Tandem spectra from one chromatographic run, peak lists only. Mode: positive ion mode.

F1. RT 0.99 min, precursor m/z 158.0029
78.9969	5
97.0074	27
106.9918	24
125.0023	100

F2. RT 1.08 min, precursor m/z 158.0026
78.9968	13
97.0073	24
106.9916	55
125.0022	100

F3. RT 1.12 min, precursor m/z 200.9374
84.9595	76
86.9555	4
102.9700	11
116.9880	4
134.9984	10
162.9934	22
172.9777	12
190.9525	5
190.9882	100

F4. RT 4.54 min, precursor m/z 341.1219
83.0486	45
86.0961	48
91.0574	61
161.0954	46
175.0740	59
189.0900	73
217.0849	69
231.0995	51
235.0917	44
245.0786	47
259.0945	54
277.1068	75
295.1194	71
305.1008	48
309.1044	61
309.1437	47
323.1144	77
341.1198	100

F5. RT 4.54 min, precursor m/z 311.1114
109.0644	46
119.0852	43
159.0799	45
161.0955	46
163.0745	49
177.0901	72
187.0745	46
205.0844	70
219.0990	66
247.0941	85
265.1082	62
266.1379	49
275.0912	44
279.0980	50
279.1327	50
293.1085	100
293.1469	89
294.1326	60

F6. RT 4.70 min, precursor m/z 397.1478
201.0901	27
213.0898	25
231.0986	25
259.0952	30
273.1123	31
301.1079	27
305.1032	27
315.1213	30
319.1189	40
333.0960	25
333.1331	37
347.1185	26
351.1508	31
361.1286	39
365.1323	49
379.1024	30
379.1455	59
397.1518	100

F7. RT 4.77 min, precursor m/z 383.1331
213.0896	23
215.1061	25
229.1206	22
231.0994	25
245.0778	23
259.0951	29
273.1112	33
277.1079	25
287.0902	24
301.1061	25
305.1013	28
319.1167	38
337.1290	44
347.1098	30
351.1147	37
365.1236	49
365.1669	33
383.1329	100

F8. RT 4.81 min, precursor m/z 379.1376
185.0948	13
213.0903	13
215.1056	13
227.1049	18
229.1205	14
241.1209	14
255.0998	16
259.0958	14
273.1122	15
287.1278	16
301.1087	15
315.1219	22
319.1212	16
333.1355	24
347.1190	24
361.1326	34
361.1714	15
379.1431	100

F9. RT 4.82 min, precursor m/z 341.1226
88.0389	91
91.0575	51
173.0955	48
177.0896	49
189.0904	66
203.1059	50
217.0847	77
231.0995	71
235.0924	61
245.0789	56
263.0872	52
277.1062	65
295.1150	55
305.1024	62
309.1046	58
309.1399	49
323.1105	100
341.1206	98

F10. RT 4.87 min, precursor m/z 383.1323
213.0897	35
215.1055	37
217.0840	38
227.1055	36
231.1001	37
259.0948	46
273.1110	32
287.0910	38
301.1060	35
305.1019	46
319.1169	60
323.1175	35
337.1297	68
347.1115	48
351.1158	47
365.1239	64
365.1735	44
383.1328	100

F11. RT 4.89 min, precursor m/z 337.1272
159.1161	41
173.0953	42
189.0902	54
203.1052	56
217.0830	46
227.1047	42
231.0986	61
245.1213	43
245.1258	47
259.0977	43
273.1125	84
277.1118	43
291.1261	86
305.1110	92
305.1485	80
319.1210	100
319.1616	52
319.2075	48

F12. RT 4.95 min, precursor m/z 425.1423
95.0489	34
227.1053	33
241.0847	38
255.0995	33
269.1156	36
273.1099	40
301.1066	34
315.1214	39
319.1180	40
333.1347	37
343.1172	35
347.1125	51
361.1276	63
375.1070	38
379.1406	58
389.1194	45
393.1211	47
407.1327	100

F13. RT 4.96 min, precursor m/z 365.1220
173.0956	18
199.1109	19
213.0896	21
227.1047	19
231.0998	22
241.0845	19
255.0995	21
259.0933	26
273.1131	25
301.1075	26
301.1429	21
305.1060	18
319.1184	30
333.1042	27
333.1431	39
347.1157	48
347.1556	39
365.1260	100

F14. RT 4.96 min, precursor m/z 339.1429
159.0797	43
161.0954	40
163.0744	39
173.0953	45
177.0898	41
187.0744	43
189.0901	49
201.0899	43
205.0842	39
215.1053	45
219.0995	48
233.0784	44
275.1277	46
289.1147	43
303.1219	52
307.1271	77
321.0973	49
321.1395	100

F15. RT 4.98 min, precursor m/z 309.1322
133.1004	49
147.0800	48
157.1008	48
161.0955	58
175.0748	63
175.1110	52
189.0899	74
203.0684	62
203.1053	79
217.0843	71
217.1192	51
231.0976	60
245.1150	76
263.0912	56
263.1290	64
277.1178	100
277.1535	52
291.1278	85

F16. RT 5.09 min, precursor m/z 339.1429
173.0954	53
187.1109	46
189.0899	53
191.1059	46
203.1058	46
205.0845	53
215.1059	63
219.1001	60
233.0782	56
261.0740	46
261.1137	46
275.1277	70
293.1022	49
293.1344	49
303.1227	46
307.1270	100
321.0947	48
321.1393	73

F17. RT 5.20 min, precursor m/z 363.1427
173.0954	43
199.1105	41
211.1110	42
213.0898	41
215.1053	61
225.1259	41
229.1201	51
243.0998	56
257.1157	59
271.1309	58
285.1126	56
299.1266	95
303.1259	60
317.1004	47
317.1381	83
327.1219	41
331.1254	68
345.1354	100

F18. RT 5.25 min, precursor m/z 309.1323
124.0753	61
140.1064	84
147.0797	68
161.0951	66
175.0747	65
189.0897	86
203.0690	70
203.1053	98
217.0843	69
217.1205	76
231.0985	80
245.1157	83
249.1122	62
263.0903	62
263.1272	91
273.1110	61
277.1165	91
291.1249	100

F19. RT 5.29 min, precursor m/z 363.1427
185.0958	47
197.0953	54
211.1108	50
215.1056	64
229.0852	47
229.1203	52
239.1053	48
243.0998	52
253.1213	50
257.1157	80
271.1330	58
285.1130	55
299.1271	81
303.1256	64
317.1015	54
317.1391	90
331.1255	76
345.1358	100

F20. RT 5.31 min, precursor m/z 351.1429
157.1004	41
173.0955	46
185.0950	42
199.1108	45
203.1058	42
217.1203	43
227.1054	47
231.0984	48
245.1159	50
259.1296	51
273.1129	50
277.1140	41
287.1276	67
291.1269	42
305.1388	59
315.1219	52
319.1259	93
333.1348	100

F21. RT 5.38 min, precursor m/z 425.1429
83.0487	54
173.0950	57
201.0897	64
227.1054	62
255.1002	68
259.0952	62
273.1110	62
287.0924	57
287.1241	62
301.1062	77
329.1007	61
347.1099	77
361.1270	100
365.1206	55
375.1042	57
379.1382	70
393.1183	75
407.1269	88

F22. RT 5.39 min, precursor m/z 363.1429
157.1006	36
201.0897	40
211.1114	44
215.1057	41
225.0908	36
229.0850	40
229.1206	47
239.1057	50
243.0988	43
257.1165	72
271.0969	44
271.1319	72
285.1119	67
299.1271	71
303.1246	50
317.1380	87
331.1243	61
345.1350	100

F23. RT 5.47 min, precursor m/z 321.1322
145.1005	44
157.1006	44
159.0798	39
171.1159	47
173.0950	51
187.0746	38
187.1110	49
201.0897	63
215.1049	88
229.1203	63
233.1142	42
243.1019	47
257.1159	70
261.1136	62
275.1280	71
289.1159	80
289.1527	50
303.1256	100

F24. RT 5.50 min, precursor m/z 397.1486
109.0645	36
173.0953	38
189.0895	37
217.0850	37
231.0999	43
245.1151	45
259.0949	42
273.1111	54
291.1216	46
301.1055	63
319.1177	56
333.1328	62
347.1116	37
351.1443	56
361.1226	42
365.1297	56
379.1374	59
397.1468	100

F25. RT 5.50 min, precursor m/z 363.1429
157.1007	15
173.0953	13
199.1108	13
211.1113	17
215.1054	17
229.1204	21
239.1059	15
243.0995	15
253.1211	13
257.1157	22
271.1320	21
285.1124	21
299.1267	23
303.1242	19
317.1383	29
331.1239	20
345.1363	32
363.1478	100

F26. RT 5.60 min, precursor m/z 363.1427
173.0951	44
185.0953	43
201.0906	50
215.1056	53
219.1144	51
229.0843	40
229.1205	67
239.1053	42
243.0998	61
257.1144	72
271.0970	46
271.1320	68
285.1118	65
299.1264	78
303.1244	64
317.1376	95
331.1240	60
345.1341	100

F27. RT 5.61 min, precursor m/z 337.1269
159.1163	42
173.0953	51
185.0952	43
187.1113	49
189.0894	55
203.1063	68
213.0904	48
217.0840	55
231.1004	95
245.0898	70
245.1163	67
259.0930	77
273.1114	83
277.1097	49
291.1216	100
305.1093	67
319.1173	86
319.1544	51

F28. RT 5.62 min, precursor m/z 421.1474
86.0959	16
227.1051	16
241.1198	14
255.1001	14
269.1160	20
283.0957	14
297.1110	23
315.1215	23
325.1057	16
329.1373	17
343.1172	21
357.1302	22
361.1286	21
375.1425	23
389.1258	20
403.1339	32
403.1877	18
421.1471	100

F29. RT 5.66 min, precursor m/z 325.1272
159.0797	37
163.0745	36
173.0953	51
177.0901	46
187.0744	40
191.1056	49
201.0900	57
205.0850	52
219.1000	71
229.0851	40
233.1149	43
247.0945	71
261.1114	52
265.1085	48
279.1191	62
289.1059	35
307.1170	67
325.1237	100

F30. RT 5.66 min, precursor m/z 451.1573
83.0489	18
211.1109	13
257.1165	14
267.1010	15
269.1165	15
299.1264	14
331.1168	14
341.1402	16
355.1133	18
369.1308	14
373.1266	26
387.1422	16
391.1381	21
401.1247	14
405.1564	17
419.1358	35
433.1449	22
451.1540	100

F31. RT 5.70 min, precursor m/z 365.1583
199.1108	26
201.0897	27
215.1057	29
227.1055	31
241.1205	26
245.1152	30
259.0948	31
273.1120	31
287.1278	30
301.1067	28
301.1424	39
319.1164	37
319.1532	33
329.1374	30
333.1441	29
347.1108	35
347.1495	40
365.1621	100

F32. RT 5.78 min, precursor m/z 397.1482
83.0488	32
114.0908	73
189.0901	32
213.0903	29
217.0854	28
231.1000	34
245.1159	38
259.0945	30
273.1110	37
291.1190	34
301.1053	44
319.1161	53
333.1323	35
351.1436	29
361.1259	36
365.1258	37
379.1358	40
397.1447	100

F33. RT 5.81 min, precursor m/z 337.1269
157.1008	19
159.1161	19
173.0954	22
185.0954	21
189.0899	22
203.1057	28
213.0903	20
217.0849	28
217.1207	21
231.1002	40
245.1157	26
259.0958	31
273.1115	28
277.1074	20
291.1217	32
319.1170	34
319.1541	23
337.1309	100

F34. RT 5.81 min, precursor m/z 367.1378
201.0906	35
203.1057	27
215.1061	36
229.0844	36
229.1210	28
243.1003	38
247.0943	32
257.1147	28
261.1083	37
275.1250	29
289.1064	40
303.1213	44
307.1191	29
321.1317	39
331.1154	27
335.1166	43
349.1249	54
367.1343	100

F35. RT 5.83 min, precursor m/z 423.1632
215.1059	25
229.0851	27
243.1001	26
257.1153	25
271.0966	27
281.1161	28
285.1117	25
299.1264	36
313.1427	26
317.1372	34
327.1216	30
345.1327	33
359.1513	40
377.1631	33
387.1406	25
391.1463	24
405.1567	55
423.1677	100

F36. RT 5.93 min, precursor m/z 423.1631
83.0487	67
109.0643	56
185.0956	60
253.1218	62
257.1150	61
271.0947	59
271.1320	61
285.1108	83
299.1267	76
313.1098	54
317.1374	58
327.1207	63
331.1171	62
345.1335	100
363.1444	62
377.1627	60
391.1464	69
405.1568	97

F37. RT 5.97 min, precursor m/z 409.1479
83.0488	20
201.0900	19
225.0900	20
239.1062	19
257.1157	22
271.0963	18
271.1299	21
285.1095	21
299.1245	20
303.1200	25
317.1020	19
331.1148	32
345.1302	28
349.1273	23
363.1411	28
377.1263	33
391.1322	32
409.1449	100

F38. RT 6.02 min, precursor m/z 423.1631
239.1054	24
257.1157	28
271.1314	25
285.1107	29
299.1263	36
303.1214	23
313.1098	23
313.1368	22
317.1369	26
327.1206	30
331.1171	24
345.1323	43
359.1477	31
377.1618	24
387.1400	25
391.1081	33
405.1555	37
423.1676	100

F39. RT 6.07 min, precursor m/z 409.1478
215.1053	20
229.1212	22
243.0998	23
257.1145	24
271.0951	26
285.1103	30
299.1263	22
303.1219	23
313.1051	27
317.1371	23
331.1162	34
345.1319	32
349.1276	28
363.1423	27
373.1222	20
377.1213	22
391.1339	38
409.1438	100

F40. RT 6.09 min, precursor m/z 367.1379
159.0798	31
173.0950	31
201.0897	38
215.1057	48
219.0997	28
229.0850	31
229.1213	28
243.1004	41
247.0941	29
261.1111	44
275.1270	33
289.1061	49
303.1214	48
307.1179	30
321.1319	35
349.1231	54
349.1689	31
367.1343	100

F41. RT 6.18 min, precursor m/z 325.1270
119.0850	53
159.0798	60
173.0954	74
175.1110	54
177.0901	67
187.0743	52
191.1057	70
201.0899	67
205.0847	74
219.1001	99
233.0796	55
233.1148	53
247.0948	100
261.1096	67
265.1021	61
279.1224	57
307.1165	65
307.1528	75

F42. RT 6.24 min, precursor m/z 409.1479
243.1004	24
257.1159	30
271.0953	26
285.1112	33
285.1467	21
299.1263	24
303.1215	29
313.1056	24
331.1156	38
331.1539	22
345.1327	27
349.1275	27
363.1415	30
373.1657	23
377.1219	28
391.1310	32
391.1837	24
409.1427	100

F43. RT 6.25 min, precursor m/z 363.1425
171.1163	56
199.1109	50
211.1109	50
215.1055	58
229.1211	75
243.0998	58
243.1366	51
257.1152	84
271.1323	69
285.1114	79
285.1471	51
289.1434	54
299.1270	73
303.1239	68
317.1375	100
331.1197	50
345.1326	97
345.1693	59

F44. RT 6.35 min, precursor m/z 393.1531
84.0804	19
114.0909	19
143.1172	45
215.1059	17
227.1060	21
241.1212	24
255.1003	22
269.1163	24
273.1115	19
283.1318	18
287.1267	28
301.1424	21
315.1212	29
329.1372	31
333.1333	24
347.1469	24
375.1406	37
393.1518	100

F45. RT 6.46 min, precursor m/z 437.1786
215.1053	61
239.1063	64
253.1216	65
257.1163	72
267.1370	68
271.0981	63
285.1109	72
299.1266	86
313.1054	80
313.1417	83
327.1210	73
341.1373	89
359.1486	100
387.1499	72
391.1779	68
405.1647	76
419.1209	79
419.1754	74

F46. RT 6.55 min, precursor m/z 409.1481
83.0485	44
133.1002	44
173.0952	51
229.0857	45
229.1207	46
243.1005	59
257.1158	71
271.0956	59
285.1114	52
303.1221	55
313.1054	47
317.1367	57
331.1161	95
363.1420	57
377.1190	67
391.1291	59
391.1741	54
391.2206	100

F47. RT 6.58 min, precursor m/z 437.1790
109.0642	54
173.0952	51
225.1271	52
227.1068	55
229.1209	49
245.1155	53
253.1214	63
271.0957	49
285.1112	60
299.1267	71
313.1422	60
331.1533	57
341.1372	54
359.1090	61
359.1477	100
391.1776	63
405.1626	54
419.1714	97

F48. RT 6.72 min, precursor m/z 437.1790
83.0486	58
109.0644	55
173.0953	57
211.1109	61
227.1057	59
239.1065	55
257.1152	58
271.1314	61
281.1161	55
285.1112	67
299.1262	80
313.1418	72
327.1215	58
331.1223	55
331.1488	57
341.1368	81
359.1478	100
419.1714	98

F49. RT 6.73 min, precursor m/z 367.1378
59.0492	100
123.0798	33
173.0956	36
201.0902	39
203.1056	34
215.1057	40
229.0848	43
229.1206	43
243.1001	44
247.0946	43
261.1100	46
275.1267	42
289.1060	46
303.1579	36
307.1165	36
331.1518	36
335.1114	34
349.1649	40

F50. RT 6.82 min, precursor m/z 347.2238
55.0543	7
69.0697	8
81.0695	10
83.0851	9
93.0694	6
95.0850	13
97.1007	11
105.0695	7
109.1007	9
119.0850	11
145.1034	6
189.1628	9
227.1049	5
241.1206	7
287.1271	7
301.1418	8
329.1367	6
347.2233	100

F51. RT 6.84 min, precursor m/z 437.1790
83.0486	61
187.1107	56
239.1072	59
267.1371	54
281.1158	62
299.1262	67
313.1415	71
327.1249	58
327.1573	56
331.1525	53
341.1370	62
345.1311	60
359.1474	99
373.1643	57
377.1624	58
387.1436	58
405.1586	54
419.1694	100

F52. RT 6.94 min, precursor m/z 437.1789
109.0645	67
225.1263	62
227.1061	66
229.1212	69
253.1218	63
271.1298	66
285.1106	72
299.1264	76
327.1219	65
331.1529	63
341.1368	71
359.1472	100
373.1622	63
377.1612	84
387.1421	82
391.1777	65
405.1562	73
419.1711	82

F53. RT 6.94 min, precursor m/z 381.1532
173.0952	31
189.0904	29
215.1054	39
229.1214	37
243.1004	49
257.1162	46
261.1097	31
271.1316	31
275.1269	35
289.1061	29
303.1212	54
317.1366	35
321.1335	35
331.1160	31
335.1482	33
349.1301	33
363.1400	46
381.1504	100

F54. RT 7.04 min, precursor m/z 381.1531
173.0955	31
187.1107	28
201.0903	34
215.1059	32
229.1207	33
243.1003	41
257.1160	42
261.1095	29
275.1267	34
285.1112	35
303.1213	49
317.1368	35
321.1327	32
331.1158	28
349.1267	33
363.1377	29
363.1838	27
381.1496	100

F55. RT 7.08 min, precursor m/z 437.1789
83.0486	64
109.0646	89
119.0851	66
239.1052	78
257.1160	72
271.0973	71
281.1160	77
285.1113	75
299.1259	94
313.1414	87
317.1372	75
331.1532	62
341.1371	87
345.1302	85
359.1482	100
387.1428	67
391.1783	68
419.1674	67

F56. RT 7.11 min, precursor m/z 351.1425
173.0955	14
185.0953	15
199.1107	15
203.1060	17
213.0903	15
217.1212	18
227.1059	16
231.1007	20
245.1159	23
273.1109	21
287.1263	15
287.1625	14
291.1217	18
305.1369	18
319.1159	15
333.1313	17
333.1681	14
351.1400	100

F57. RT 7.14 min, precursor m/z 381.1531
131.1173	36
173.0956	28
201.0899	26
215.1058	41
243.1004	35
257.1158	37
261.1112	31
271.0959	25
275.1266	31
285.1106	34
289.1057	24
303.1212	48
317.1361	25
321.1328	27
331.1155	25
349.1270	31
363.1390	30
381.1487	100

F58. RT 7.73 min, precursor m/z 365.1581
157.1004	17
199.1109	19
217.1211	18
227.1061	24
231.1005	21
241.1209	17
245.1158	26
259.1317	26
273.1111	20
273.1471	17
287.1265	35
305.1365	26
315.1208	17
319.1525	21
333.1316	22
347.1466	23
347.1792	17
365.1555	100

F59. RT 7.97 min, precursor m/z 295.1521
107.0851	10
133.1004	10
147.0797	11
157.1002	9
161.0955	10
175.0745	13
175.1107	15
189.0900	17
189.1262	12
203.1056	14
217.1211	21
231.1367	9
235.0930	11
235.1303	19
249.1464	10
263.1266	14
277.1421	10
295.1502	100

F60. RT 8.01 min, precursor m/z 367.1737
119.0852	32
123.0800	33
159.0798	31
173.0954	35
187.1111	35
201.0902	35
215.1055	46
229.1214	49
233.1151	34
243.1364	35
257.1161	42
275.1267	32
289.1422	51
307.1541	33
317.1364	33
335.1473	40
349.1628	36
367.1775	100

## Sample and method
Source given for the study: environmental samples
Study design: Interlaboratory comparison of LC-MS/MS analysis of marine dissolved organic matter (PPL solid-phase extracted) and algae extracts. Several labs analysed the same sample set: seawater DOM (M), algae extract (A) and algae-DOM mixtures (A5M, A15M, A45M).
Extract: PPL solid-phase extraction
Material: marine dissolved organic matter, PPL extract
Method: laboratory 16
Data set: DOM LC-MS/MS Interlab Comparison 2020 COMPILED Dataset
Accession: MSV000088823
